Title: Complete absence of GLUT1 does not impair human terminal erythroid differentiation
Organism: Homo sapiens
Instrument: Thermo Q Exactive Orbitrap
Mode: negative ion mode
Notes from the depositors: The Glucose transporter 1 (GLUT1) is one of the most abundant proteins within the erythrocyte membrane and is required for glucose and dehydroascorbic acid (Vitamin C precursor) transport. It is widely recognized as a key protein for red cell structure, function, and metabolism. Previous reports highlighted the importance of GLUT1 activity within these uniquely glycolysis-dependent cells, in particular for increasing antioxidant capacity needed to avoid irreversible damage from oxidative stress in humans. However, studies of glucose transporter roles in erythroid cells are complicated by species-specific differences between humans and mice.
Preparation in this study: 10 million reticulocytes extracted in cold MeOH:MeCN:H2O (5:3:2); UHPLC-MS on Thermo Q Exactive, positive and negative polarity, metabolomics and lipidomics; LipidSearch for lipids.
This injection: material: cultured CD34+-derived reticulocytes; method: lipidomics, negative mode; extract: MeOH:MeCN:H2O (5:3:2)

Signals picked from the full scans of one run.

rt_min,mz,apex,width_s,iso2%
2.33,460.3435,1.6e5,2,-
2.33,740.4359,6.1e4,3,-
2.33,708.4094,4.4e4,3,-
2.33,720.4454,3.3e4,4,-
2.33,237.1130,2.3e4,5,-
2.33,353.3063,2.1e4,2,-
2.33,889.5645,1.9e4,8,-
2.33,608.3570,1.8e4,2,-
2.33,603.3357,1.8e4,2,-
2.33,185.9104,1.3e4,2,-
2.34,386.3277,6.5e4,2,-
2.34,535.3043,4.4e4,5,-
2.34,447.3120,3.8e4,3,-
2.34,747.4319,3.6e4,3,-
2.34,712.3684,3.1e4,2,-
2.34,682.3568,3.1e4,3,-
2.34,696.3740,9.3e4,3,-
2.34,755.4382,6.1e4,2,-
2.34,726.3840,4.6e4,2,-
2.34,694.3580,3.4e4,4,-
2.34,249.1858,3.0e4,6,-
2.34,526.3503,2.5e4,4,-
2.35,571.3274,3.0e4,7,-
2.35,634.3227,2.8e4,2,-
2.35,724.4051,2.3e4,4,-
2.35,571.3498,1.9e4,2,-
2.35,876.1463,1.8e4,36,-
2.35,214.1443,1.5e4,3,-
2.36,710.3890,1.7e5,2,-
2.36,353.2156,7.2e4,2,-
2.36,444.4058,6.4e4,4,-
2.36,251.2015,6.3e4,5,-
2.36,484.3640,5.9e4,2,-
2.36,785.4098,4.0e4,2,-
2.36,402.3589,3.7e4,3,-
2.36,661.3469,3.3e4,5,-
2.36,437.2083,1.9e4,34,-
2.36,185.0923,1.8e4,15,-
2.36,1159.1680,1.7e4,17,-
2.37,540.3306,1.8e5,2,-
2.37,640.2652,1.3e5,3,-
2.37,678.3632,1.1e5,3,-
2.37,638.3684,9.7e4,4,-
2.37,530.3024,9.1e4,2,-
2.37,622.3720,7.0e4,2,-
2.37,559.2583,6.3e4,2,-
2.37,731.3089,4.6e4,2,-
2.37,686.3518,3.5e4,2,-
2.37,409.2357,3.2e4,2,-
2.37,578.3101,2.0e4,3,-
2.37,891.5805,2.0e4,7,-
2.37,224.1288,1.5e4,8,-
2.38,652.3833,1.7e5,3,-
2.38,669.4015,1.2e5,2,-
2.38,736.4415,8.7e4,4,-
2.38,301.1661,6.3e4,3,-
2.38,803.4380,5.9e4,2,-
2.38,369.3010,4.9e4,3,-
2.38,392.2573,4.5e4,13,-
2.38,732.3969,4.3e4,2,-
2.38,257.1757,1.5e4,4,-
2.38,729.3840,2.0e5,2,-
2.38,608.3209,2.0e5,3,-
2.38,475.3210,1.8e5,3,-
2.38,636.3884,1.2e5,3,-
2.38,847.3941,1.0e5,3,-
2.38,610.3359,7.5e4,2,-
2.38,771.4443,6.2e4,2,-
2.38,738.4207,5.1e4,3,-
2.38,585.3643,4.2e4,3,-
2.38,736.4074,3.4e4,4,-
2.38,173.0810,2.2e4,31,-
2.38,146.0236,1.9e4,43,-
2.40,538.3148,1.8e5,3,-
2.40,479.2834,1.4e5,3,-
2.40,568.3259,1.2e5,3,-
2.40,712.4417,8.4e4,3,-
2.40,536.2993,7.6e4,3,-
2.40,697.3559,6.7e4,3,-
2.40,681.3248,6.0e4,3,-
2.40,546.2814,5.6e4,2,-
2.40,555.2901,3.9e4,5,-
2.40,397.2235,3.8e4,3,-
2.40,706.3933,3.6e4,5,-
2.40,644.3179,3.0e4,3,-
2.40,704.3778,2.7e4,7,-
2.40,561.3201,2.6e4,5,-
2.40,646.3727,2.2e4,6,-
2.40,886.5461,2.0e4,6,-
2.40,135.8935,1.8e4,19,-
2.40,291.1603,1.7e4,9,-
2.40,1028.1589,1.6e4,6,-
2.41,666.3986,5.3e4,5,-
2.41,596.3584,4.0e4,2,-
2.41,780.4668,3.7e4,2,-
2.41,632.3573,2.5e4,9,-
2.41,690.4341,2.2e4,7,-
2.41,267.0656,2.0e4,5,-
2.42,682.3941,2.0e5,3,-
2.42,594.3416,1.7e5,4,-
2.42,309.2049,8.8e4,3,-
2.42,317.1791,6.5e4,2,-
2.42,680.3785,4.6e4,3,-
2.42,748.4389,2.8e4,7,-
2.42,340.1162,2.7e4,5,-
2.42,185.9104,1.5e4,3,-
2.43,726.4570,1.4e5,3,-
2.43,403.1798,6.6e4,2,-
2.43,718.3941,6.5e4,3,-
2.43,737.4244,5.9e4,2,-
2.43,489.2599,4.7e4,2,-
2.43,341.2698,2.7e4,4,-
2.43,764.4720,2.6e4,3,-
2.43,433.3325,2.3e4,5,-
2.43,720.4076,2.2e4,6,-
2.44,630.3779,1.4e5,3,-
2.44,696.4095,9.1e4,3,-
2.44,200.8583,8.4e4,74,-
2.44,511.3043,6.2e4,3,-
2.44,443.3017,5.3e4,9,-
2.44,706.4184,4.8e4,2,-
2.44,564.3314,3.6e4,7,-
2.44,258.9006,3.6e4,23,-
2.44,470.2609,1.6e4,5,-
2.44,608.3574,1.8e5,4,-
2.44,419.2804,1.3e5,4,-
2.44,680.4144,7.7e4,4,-
2.44,648.3523,7.3e4,4,-
2.44,662.3667,6.8e4,5,-
2.44,221.1542,6.1e4,4,-
2.44,530.2890,5.3e4,4,-
2.44,653.4066,5.2e4,2,-
2.44,481.3322,4.6e4,2,-
2.44,236.1051,4.4e4,5,-
2.44,725.3880,4.1e4,4,-
2.44,796.4992,2.9e4,2,-
2.44,620.3571,2.3e4,3,-
2.44,599.3802,2.0e4,5,-
2.44,482.2545,1.8e4,5,-
2.44,232.1783,1.7e4,5,-
2.45,576.3310,1.4e5,4,-
2.45,506.2887,1.2e5,3,-
2.45,714.4704,1.1e5,3,-
2.45,664.4198,1.0e5,3,-
2.45,811.4577,6.3e4,2,-
2.45,240.0582,6.3e4,3,-
2.45,847.3948,5.6e4,3,-
2.45,664.3474,5.4e4,3,-
2.45,241.0562,5.2e4,4,-
2.45,694.3943,4.0e4,4,-
2.45,771.4446,3.3e4,2,-
2.45,224.0315,2.8e4,4,-
2.45,692.4141,2.1e4,5,-
2.45,192.1139,2.1e4,7,-
2.45,164.0204,1.5e4,6,-
2.46,1121.6452,1.9e5,4,27
2.46,495.1828,1.8e5,2,-
2.46,543.2384,1.7e5,2,-
2.46,519.2272,1.3e5,2,-
2.46,619.1890,1.2e5,3,-
2.46,624.3887,8.7e4,2,-
2.46,497.1795,8.1e4,2,-
2.46,466.3295,6.8e4,2,-
2.46,651.4746,5.7e4,2,-
2.46,464.3142,3.8e4,3,-
2.46,265.2174,2.6e4,5,-
2.46,294.1790,2.3e4,4,-
2.46,662.4038,2.3e4,6,-
2.46,243.1601,1.6e4,6,-
2.48,556.3044,2.0e5,3,-
2.48,773.4849,2.0e5,3,-
2.48,831.4000,2.0e5,2,-
2.48,437.2676,1.4e5,3,-
2.48,755.4496,1.2e5,3,-
2.48,347.1536,9.2e4,3,-
2.48,225.0071,8.6e4,3,-
2.48,707.3941,6.3e4,2,-
2.48,836.4811,6.3e4,2,-
2.48,634.3729,4.8e4,10,-
2.48,822.5507,4.4e4,3,-
2.48,552.3312,3.9e4,2,-
2.48,493.3529,3.9e4,4,-
2.48,674.3682,3.2e4,3,-
2.48,632.3933,2.6e4,3,-
2.48,215.1648,1.6e4,5,-
2.48,283.0286,1.6e4,6,-
2.48,447.0641,1.6e5,3,-
2.48,494.3254,1.1e5,5,-
2.48,327.2540,1.0e5,3,-
2.48,566.3471,9.3e4,3,-
2.48,664.3834,8.6e4,6,-
2.48,694.4305,8.5e4,3,-
2.48,648.3883,3.1e4,5,-
2.48,202.0288,2.7e4,14,-
2.48,535.3040,1.8e4,2,-
2.48,210.9494,1.6e4,5,-
2.48,190.9852,1.5e4,4,-
2.49,457.3173,1.4e5,3,-
2.49,650.4042,5.0e4,3,-
2.49,383.3168,3.9e4,3,-
2.49,673.3952,3.6e4,3,-
2.49,613.3948,3.2e4,4,-
2.49,746.4250,2.8e4,9,-
2.49,311.2595,2.3e4,3,-
2.49,688.3831,1.9e4,5,-
2.49,265.1810,1.5e4,3,-
2.50,678.4353,1.8e5,3,-
2.50,438.2995,1.6e5,3,-
2.50,638.4043,1.5e5,2,-
2.50,419.2569,1.3e5,2,-
2.50,534.3202,6.9e4,2,-
2.50,397.2236,6.4e4,2,-
2.50,678.3992,4.6e4,9,-
2.50,335.2206,3.0e4,3,-
2.50,143.9902,1.8e4,9,-
2.50,193.0863,1.7e4,3,-
2.50,882.5728,1.5e4,4,-
2.50,126.0548,1.5e4,7,-
2.51,306.1348,7.6e4,3,-
2.51,481.2996,7.5e4,6,-
2.51,564.3675,6.6e4,7,-
2.51,696.4453,4.3e4,5,-
2.51,790.4507,3.4e4,3,-
2.51,853.5647,3.2e4,2,-
2.51,602.3473,2.8e4,5,-
2.51,722.4257,2.1e4,2,-
2.51,550.3515,2.0e4,5,-
2.51,403.1800,1.9e4,2,-
2.51,139.0058,1.6e4,6,-
2.52,492.3454,5.3e4,3,-
2.52,501.3662,4.8e4,2,-
2.52,700.3834,2.8e4,2,-
2.52,896.5419,2.6e4,2,-
2.52,605.3670,1.6e4,2,-
2.52,594.3782,1.5e5,4,-
2.52,592.3624,1.3e5,2,-
2.52,209.9485,1.1e5,11,-
2.52,466.2940,7.6e4,3,-
2.52,327.1818,7.5e4,3,-
2.52,690.3994,4.3e4,3,-
2.52,752.4363,3.9e4,2,-
2.52,146.8623,3.7e4,37,-
2.52,389.2700,2.9e4,4,-
2.52,156.0656,1.5e4,4,-
2.53,795.4621,1.8e5,3,17
2.53,325.0786,1.0e5,3,-
2.53,504.3098,1.0e5,3,-
2.53,758.4260,4.9e4,3,-
2.53,780.4682,4.0e4,2,-
2.53,720.4460,3.3e4,6,-
2.53,554.3251,3.1e4,3,-
2.53,211.9461,2.1e4,7,-
2.53,548.3360,1.8e4,3,-
2.53,669.4014,1.8e5,3,-
2.53,325.2862,1.7e5,3,-
2.53,388.2819,1.4e5,3,-
2.53,732.3967,1.1e5,3,-
2.53,552.3675,8.2e4,4,-
2.53,486.3802,7.5e4,3,-
2.53,477.2652,7.0e4,2,-
2.53,192.8556,5.1e4,41,-
2.53,704.4147,3.8e4,8,-
2.53,724.4771,3.8e4,2,-
2.53,325.2750,3.4e4,12,-
2.53,651.3902,2.9e4,3,-
2.53,463.2850,2.8e4,3,-
2.53,565.3707,2.4e4,4,-
2.53,225.9262,2.2e4,9,-
2.53,457.3654,1.9e4,2,-
2.53,920.5510,1.7e4,3,-
2.55,836.5665,1.5e5,5,-
2.55,524.3511,1.3e5,3,-
2.55,560.3341,7.9e4,8,-
2.55,554.3828,5.8e4,4,-
2.55,829.3845,4.8e4,2,-
2.55,341.3060,4.1e4,4,-
2.55,794.4830,4.0e4,3,-
2.55,507.3686,4.0e4,5,-
2.55,652.3847,3.7e4,2,-
2.55,764.4737,3.5e4,4,-
2.55,411.3478,3.2e4,5,-
2.55,967.5406,2.2e4,5,-
2.55,141.0909,2.1e4,5,-
2.55,676.4180,2.1e4,4,-
2.55,227.9894,1.8e4,4,-
2.56,562.3521,1.6e5,4,-
2.56,464.3152,1.6e5,3,-
2.56,669.3620,8.4e4,3,-
2.56,221.1543,7.3e4,4,-
2.56,220.1463,6.5e4,7,-
2.56,144.8652,4.8e4,39,-
2.56,471.3327,4.2e4,3,-
2.56,323.2205,4.1e4,2,-
2.56,953.5612,3.7e4,5,-
2.56,702.3993,3.2e4,3,-
2.56,618.3783,3.0e4,12,-
2.56,218.8759,3.0e4,39,-
2.56,950.5981,2.4e4,3,-
2.56,221.1291,1.9e4,8,-
2.57,606.3779,1.4e5,3,-
2.57,791.4421,8.9e4,3,-
2.57,381.3373,8.9e4,4,-
2.57,575.3401,7.7e4,4,-
2.57,620.3939,6.0e4,4,-
2.57,365.2185,5.8e4,24,-
2.57,734.4614,5.0e4,8,-
2.57,922.5668,3.3e4,8,-
2.58,433.3321,1.8e5,3,-
2.58,908.5870,1.7e5,6,-
2.58,361.2360,1.3e5,3,-
2.58,725.4271,6.0e4,5,-
2.58,624.3894,5.6e4,4,-
2.58,904.5555,5.3e4,9,-
2.58,876.5235,4.8e4,8,-
2.58,632.3941,4.5e4,4,-
2.58,306.2008,4.0e4,19,-
2.58,912.5602,3.7e4,15,-
2.58,672.4236,3.6e4,4,-
2.58,453.1686,2.3e4,38,-
2.58,439.3432,2.1e4,4,-
2.60,431.3168,1.2e5,3,-
2.60,371.0655,1.0e5,3,-
2.60,437.2672,9.4e4,3,-
2.60,759.3379,8.7e4,4,-
2.60,852.5600,8.6e4,4,-
2.60,680.4154,8.5e4,3,-
2.60,948.5818,4.9e4,5,-
2.60,902.5395,4.7e4,5,-
2.60,650.3655,4.4e4,4,-
2.60,225.1241,4.3e4,9,-
2.60,228.1237,4.1e4,40,-
2.60,187.1332,4.0e4,23,-
2.60,818.4823,3.6e4,5,-
2.60,688.4153,3.3e4,6,-
2.60,197.1176,3.2e4,30,-
2.60,968.1949,3.0e4,13,-
2.60,171.0654,2.6e4,9,-
2.60,876.5612,2.5e4,14,-
2.60,489.2498,2.4e4,13,-
2.60,156.1019,2.0e4,8,-
2.61,702.4320,1.5e5,3,-
2.61,745.4539,1.5e5,3,-
2.61,596.3561,1.4e5,4,-
2.61,906.5711,1.1e5,8,-
2.61,716.4020,1.0e5,4,-
2.61,743.4354,1.0e5,3,-
2.61,874.5088,9.9e4,5,-
2.61,590.3825,7.2e4,5,-
2.61,485.3477,7.1e4,4,-
2.61,588.3669,5.2e4,4,-
2.61,862.5445,5.1e4,13,-
2.61,219.1749,3.6e4,7,-
2.61,890.5056,3.4e4,8,-
2.61,145.0858,3.1e4,29,-
2.61,949.5305,3.0e4,6,-
2.61,745.1400,2.7e4,6,-
2.61,482.2546,2.7e4,10,-
2.61,131.0701,2.6e4,85,-
2.61,285.2073,2.6e4,10,-
2.61,127.0500,2.5e4,49,-
2.61,182.0086,2.5e4,9,-
2.61,425.1851,2.4e4,8,-
2.61,168.0657,2.1e4,12,-
2.62,864.5606,2.0e5,6,-
2.62,754.4893,1.4e5,5,-
2.62,608.3940,1.3e5,5,-
2.62,671.4164,7.2e4,5,-
2.62,401.2183,7.1e4,2,-
2.62,750.4061,5.2e4,4,-
2.62,406.2728,4.3e4,21,-
2.62,875.1456,3.2e4,20,-
2.62,219.9771,2.6e4,67,-
2.62,179.0704,2.3e4,26,-
2.62,215.1283,2.2e4,26,-
2.64,708.4457,1.3e5,4,-
2.64,706.4298,2.7e4,13,-
2.65,604.3624,6.7e4,4,-
2.65,439.3066,3.7e4,2,-
2.65,301.1446,3.1e4,67,-
2.66,506.3250,4.6e4,2,-
2.66,804.5025,3.7e4,8,-
2.66,225.1490,3.5e4,9,-
2.66,763.4017,3.3e4,2,-
2.66,315.0752,2.5e4,5,-
2.66,224.0273,1.3e5,6,-
2.66,240.0583,6.4e4,4,-
2.66,241.0561,4.3e4,8,-
2.67,209.9485,1.6e5,20,-
2.67,858.5136,1.5e5,7,-
2.67,515.3740,1.3e5,3,-
2.67,499.3641,1.1e5,3,-
2.67,722.4625,8.4e4,6,-
2.67,247.8923,8.1e4,20,-
2.67,871.4735,6.2e4,1,-
2.67,353.3061,3.8e4,16,-
2.67,195.1384,3.7e4,34,-
2.67,173.8815,3.4e4,16,-
2.67,863.5475,2.9e4,11,-
2.67,158.0812,2.9e4,10,-
2.67,298.2470,2.8e4,9,-
